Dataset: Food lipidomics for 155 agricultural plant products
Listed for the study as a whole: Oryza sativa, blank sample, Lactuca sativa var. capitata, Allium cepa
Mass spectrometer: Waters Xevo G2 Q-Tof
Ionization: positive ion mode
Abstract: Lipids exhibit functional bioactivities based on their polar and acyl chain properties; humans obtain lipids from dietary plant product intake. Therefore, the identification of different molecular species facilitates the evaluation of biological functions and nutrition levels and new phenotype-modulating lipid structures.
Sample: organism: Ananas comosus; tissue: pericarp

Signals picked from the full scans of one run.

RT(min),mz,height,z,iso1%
10.54,199.1747,3.6e2,-,-
10.55,190.9618,9.7e2,-,-
10.55,690.5028,5.0e2,-,-
10.55,886.8262,8.1e2,-,-
10.55,940.8845,4.2e2,-,-
10.55,988.9331,3.7e2,-,-
10.56,1052.9660,6.5e2,-,-
10.56,139.1246,5.3e2,-,-
10.56,183.1493,4.7e2,-,-
10.56,188.9569,8.4e2,-,-
10.56,1323.2025,5.4e2,-,-
10.56,954.8754,4.0e2,-,-
10.57,913.8701,1.5e3,-,-
10.57,111.0933,1.1e3,-,-
10.57,986.9507,6.0e2,-,-
10.57,692.5219,4.3e2,-,-
10.57,936.8877,4.7e2,-,-
10.58,912.8655,1.2e3,-,-
10.58,149.0243,1.1e3,-,-
10.58,149.9334,1.2e3,-,-
10.58,977.9008,4.1e2,-,-
10.58,392.2875,5.4e2,-,-
10.59,129.1084,3.9e2,-,-
10.59,979.8892,4.7e2,-,-
10.60,301.2171,4.3e2,-,-
10.60,1053.0039,3.8e2,-,-
10.60,151.1213,4.3e2,-,-
10.61,690.5137,3.7e2,-,-
10.61,190.9605,8.1e2,-,-
10.61,199.1626,4.3e2,-,-
10.61,114.0932,4.0e2,-,-
10.62,810.7667,4.4e2,-,-
10.62,718.5358,3.8e2,-,-
10.62,253.1767,4.7e2,-,-
10.63,167.0328,4.3e2,-,-
10.63,125.1095,4.9e2,-,-
10.63,948.8827,4.0e2,-,-
10.63,1012.9268,3.7e2,-,-
10.64,170.1327,9.9e2,-,-
10.64,872.5634,3.6e2,1,53
10.65,199.1727,3.9e2,-,-
10.65,156.1424,4.4e2,-,-
10.65,977.9148,3.7e2,-,-
10.65,975.8975,3.7e2,-,-
10.66,974.9162,5.5e2,-,-
10.66,128.1101,4.0e2,-,-
10.67,392.2878,7.5e2,-,-
10.67,936.8694,4.1e2,-,-
10.68,147.9282,1.1e3,-,-
10.68,937.8854,4.2e2,-,-
10.68,914.8703,5.1e2,-,-
10.69,419.3188,6.1e2,-,-
10.69,130.0462,4.0e2,-,-
10.70,170.1299,1.5e3,-,-
10.70,151.1226,3.7e2,-,-
10.71,871.5838,7.9e2,-,-
10.71,876.8079,4.0e2,-,-
10.71,1001.9690,3.7e2,-,-
10.71,279.1601,4.8e2,-,-
10.72,111.0946,6.6e2,-,-
10.72,128.1084,5.1e2,-,-
10.72,183.1499,4.5e2,-,-
10.72,1000.9222,8.2e2,-,-
10.72,690.5044,5.2e2,-,-
10.73,129.1039,6.4e2,-,-
10.74,169.1344,1.2e3,-,-
10.74,427.3748,6.4e2,-,-
10.74,915.8559,6.2e2,-,-
10.74,1001.9194,4.7e2,-,-
10.74,1127.0650,1.4e3,-,-
10.74,876.8521,7.1e2,-,-
10.74,151.1271,4.1e2,-,-
10.74,195.1247,3.6e2,-,-
10.74,125.1109,3.6e2,-,-
10.75,170.1323,1.0e3,-,-
10.75,979.8624,9.7e2,-,-
10.75,937.9060,6.3e2,-,-
10.75,199.1753,5.4e2,-,-
10.76,1128.0649,1.2e3,-,-
10.76,978.8557,9.4e2,-,-
10.76,139.1241,5.1e2,-,-
10.76,248.1682,4.2e2,-,-
10.77,963.9095,8.0e2,-,-
10.78,875.8574,8.6e2,1,36
10.78,169.1367,8.2e2,-,-
10.78,128.1089,5.3e2,-,-
10.78,962.9049,9.2e2,-,-
10.79,171.1499,8.7e2,-,-
10.80,1217.9418,5.3e2,-,-
10.81,962.8625,7.8e2,-,-
10.81,155.1184,3.6e2,-,-
10.81,978.8667,1.4e3,-,-
10.81,183.1544,4.9e2,-,-
10.81,207.1559,4.0e2,-,-
10.82,988.9302,9.4e2,-,-
10.82,301.2126,8.7e2,-,-
10.82,427.3798,5.1e2,-,-
10.82,990.9484,3.7e2,-,-
10.83,338.3425,4.5e2,-,-
10.84,978.8842,1.1e3,-,-
